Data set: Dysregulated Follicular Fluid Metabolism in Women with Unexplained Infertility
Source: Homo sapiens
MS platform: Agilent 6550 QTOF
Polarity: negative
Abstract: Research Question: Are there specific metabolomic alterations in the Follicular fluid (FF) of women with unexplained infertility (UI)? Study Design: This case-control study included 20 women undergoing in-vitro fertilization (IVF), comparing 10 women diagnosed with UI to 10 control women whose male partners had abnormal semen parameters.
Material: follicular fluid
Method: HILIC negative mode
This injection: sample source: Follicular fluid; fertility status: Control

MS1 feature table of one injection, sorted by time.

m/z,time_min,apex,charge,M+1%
257.0670,2.88,1.3e3,-,-
598.2798,2.88,1.3e3,-,-
562.3270,2.88,1.1e3,-,-
516.3025,2.99,1.7e3,-,-
579.2238,2.99,1.5e3,-,-
592.2467,2.99,1.4e3,-,-
888.4953,2.99,1.3e3,-,-
623.3331,2.99,1.3e3,-,-
608.3105,2.99,1.2e3,-,-
250.0350,2.99,1.1e3,-,-
607.4481,2.99,1.1e3,-,-
394.2759,2.99,1.1e3,-,-
867.0219,2.99,1.0e3,-,-
889.0275,2.99,9.6e2,-,-
518.3108,2.99,9.1e2,-,-
606.2238,3.05,2.0e3,-,-
497.2862,3.05,1.9e3,-,-
568.4570,3.05,1.8e3,-,-
988.7595,3.05,1.6e3,1,65
422.3284,3.05,1.4e3,-,-
359.0963,3.05,1.3e3,-,-
493.2889,3.05,1.1e3,-,-
901.0261,3.05,1.0e3,-,-
755.0069,3.05,9.0e2,-,-
827.0124,3.05,9.0e2,-,-
443.0935,3.14,1.3e3,-,-
471.3359,3.14,1.2e3,-,-
452.2698,3.14,1.1e3,-,-
502.2620,3.20,1.5e3,-,-
553.4711,3.20,1.3e3,-,-
581.2376,3.20,1.1e3,-,-
177.0369,3.20,9.8e2,-,-
791.0113,3.20,9.2e2,-,-
483.3028,3.30,2.0e3,-,-
648.2064,3.30,1.9e3,-,-
331.2229,3.30,1.5e3,-,-
200.0515,3.30,1.2e3,-,-
881.0198,3.30,9.4e2,-,-
817.0218,3.30,9.3e2,-,-
265.0893,3.36,1.6e3,-,-
172.8268,3.36,9.4e2,-,-
136.8882,3.46,1.1e3,-,-
485.3748,3.46,1.0e3,-,-
111.0057,3.53,1.7e3,-,-
524.4299,3.53,1.3e3,-,-
123.8986,3.53,1.3e3,-,-
534.3786,3.53,1.3e3,-,-
487.3329,3.53,1.2e3,-,-
346.0843,3.53,1.1e3,-,-
288.0619,3.53,1.1e3,-,-
389.1092,3.53,9.3e2,-,-
600.5215,3.63,1.9e3,-,-
507.3593,3.63,1.6e3,-,-
136.8593,3.63,1.5e3,-,-
173.0052,3.63,1.2e3,-,-
414.1390,3.63,8.2e2,-,-
443.3055,3.72,1.9e3,-,-
353.1379,3.72,1.8e3,-,-
435.3047,3.72,1.6e3,-,-
276.0436,3.72,1.5e3,-,-
169.8296,3.72,1.4e3,-,-
162.0156,3.72,1.4e3,-,-
573.2669,3.72,1.3e3,-,-
627.5484,3.72,1.0e3,-,-
687.0056,3.72,8.1e2,-,-
149.9910,3.82,1.4e3,-,-
125.8961,3.82,1.2e3,-,-
394.2769,3.82,1.1e3,-,-
487.1560,3.82,9.4e2,-,-
137.0254,3.82,9.4e2,-,-
580.9595,3.90,1.5e3,-,-
747.0063,3.90,1.5e3,-,-
400.1236,3.90,1.4e3,-,-
881.5671,3.90,1.0e3,-,-
438.3221,3.90,1.0e3,-,-
711.0018,3.90,8.6e2,-,-
353.1940,3.99,1.9e3,-,-
309.1141,3.99,1.3e3,-,-
909.5954,3.99,1.3e3,-,-
257.0642,3.99,1.2e3,-,-
796.5921,4.06,1.7e3,-,-
763.0118,4.06,1.2e3,-,-
721.0154,4.06,1.2e3,-,-
809.0112,4.06,1.2e3,-,-
413.1923,4.06,1.1e3,-,-
879.5648,4.17,1.7e3,-,-
845.0177,4.17,1.3e3,1,77
769.0085,4.17,1.3e3,-,-
337.1995,4.17,1.2e3,-,-
669.0109,4.17,1.1e3,-,-
675.0065,4.25,1.4e3,-,-
803.0125,4.25,1.3e3,-,-
701.0071,4.25,1.2e3,-,-
697.0071,4.25,1.1e3,-,-
779.5647,4.35,1.8e3,-,-
211.9975,4.35,1.6e3,-,-
717.0099,4.35,1.3e3,-,-
116.9928,4.35,1.2e3,-,-
827.5431,4.35,1.0e3,-,-
828.5540,4.43,1.4e3,-,-
787.0169,4.43,1.3e3,-,-
609.0104,4.43,9.1e2,-,-
634.2515,4.53,1.8e3,-,-
804.5556,4.53,1.3e3,-,-
828.0300,4.53,1.3e3,-,-
826.5436,4.61,1.8e3,-,-
663.0102,4.61,1.1e3,-,-
537.3238,4.67,2.0e3,-,-
137.0226,4.74,1.9e3,-,-
494.3832,4.74,1.1e3,-,-
430.9685,4.80,1.9e3,-,-
739.0097,4.80,1.4e3,-,-
962.0390,4.80,1.3e3,-,-
439.3332,4.80,1.2e3,-,-
619.0101,4.80,1.2e3,-,-
643.0071,4.80,1.1e3,-,-
969.0329,4.84,2.0e3,-,-
977.0344,4.84,1.9e3,-,-
979.0291,4.84,1.9e3,-,-
905.0294,4.84,1.8e3,-,-
883.0252,4.84,1.8e3,-,-
887.0268,4.84,1.8e3,1,75
879.0234,4.84,1.7e3,1,55
975.0334,4.84,1.7e3,1,80
885.0245,4.84,1.6e3,-,-
907.0222,4.84,1.5e3,-,-
966.0405,4.84,1.5e3,-,-
631.0101,4.84,1.4e3,-,-
737.0149,4.84,1.4e3,-,-
673.0099,4.84,1.3e3,-,-
597.0058,4.84,1.2e3,-,-
869.0268,4.89,1.9e3,-,-
929.0313,4.89,1.8e3,1,58
855.0251,4.89,1.8e3,-,-
913.0257,4.89,1.8e3,1,84
835.0226,4.89,1.7e3,-,-
821.0172,4.89,1.5e3,-,-
862.0324,4.89,1.4e3,-,-
892.0334,4.89,1.4e3,-,-
651.0068,4.89,1.3e3,-,-
980.0443,4.89,1.3e3,-,-
994.0404,4.89,1.3e3,-,-
536.3938,4.89,1.1e3,-,-
716.0179,4.89,1.1e3,-,-
678.0230,4.89,9.7e2,-,-
815.0256,4.93,1.9e3,-,-
903.0270,4.93,1.8e3,-,-
813.0225,4.93,1.8e3,-,-
953.0277,4.93,1.8e3,-,-
927.0268,4.93,1.7e3,-,-
917.0310,4.93,1.7e3,1,77
817.0221,4.93,1.6e3,-,-
785.0191,4.93,1.6e3,-,-
794.5195,4.93,1.5e3,-,-
311.2162,4.93,1.4e3,-,-
732.0241,4.93,1.4e3,-,-
677.0124,4.93,1.3e3,-,-
984.0405,4.93,1.3e3,-,-
988.0447,4.93,1.3e3,-,-
772.0271,4.93,1.3e3,-,-
872.0372,4.93,1.2e3,-,-
435.3033,4.93,1.2e3,-,-
735.0134,4.93,1.2e3,-,-
746.0280,4.93,1.1e3,-,-
946.0292,4.93,1.0e3,-,-
670.0196,4.93,9.9e2,-,-
803.0214,4.97,2.0e3,1,66
995.0345,4.97,1.9e3,1,70
783.0219,4.97,1.9e3,-,-
981.0353,4.97,1.9e3,1,61
933.0299,4.97,1.9e3,-,-
955.0325,4.97,1.8e3,1,71
941.0281,4.97,1.8e3,-,-
763.0217,4.97,1.8e3,-,-
827.0230,4.97,1.7e3,1,74
967.0326,4.97,1.7e3,1,87
843.0260,4.97,1.7e3,-,-
807.0301,4.97,1.7e3,-,-
859.0244,4.97,1.7e3,1,75
863.0242,4.97,1.6e3,-,-
867.0309,4.97,1.6e3,1,75
834.0282,4.97,1.5e3,-,-
725.0163,4.97,1.5e3,-,-
793.0200,4.97,1.5e3,2,63
825.0181,4.97,1.5e3,-,-
771.0268,4.97,1.5e3,-,-
858.0336,4.97,1.4e3,-,-
699.0116,4.97,1.3e3,-,-
964.0419,4.97,1.3e3,-,-
938.0374,4.97,1.3e3,-,-
936.0295,4.97,1.2e3,-,-
758.0220,4.97,1.2e3,-,-
696.0183,4.97,1.1e3,-,-
769.0233,5.01,2.0e3,-,-
993.0364,5.01,1.9e3,-,-
973.0335,5.01,1.8e3,1,68
845.0266,5.01,1.8e3,1,79
989.0356,5.01,1.8e3,1,67
999.0355,5.01,1.8e3,-,-
891.0278,5.01,1.7e3,-,-
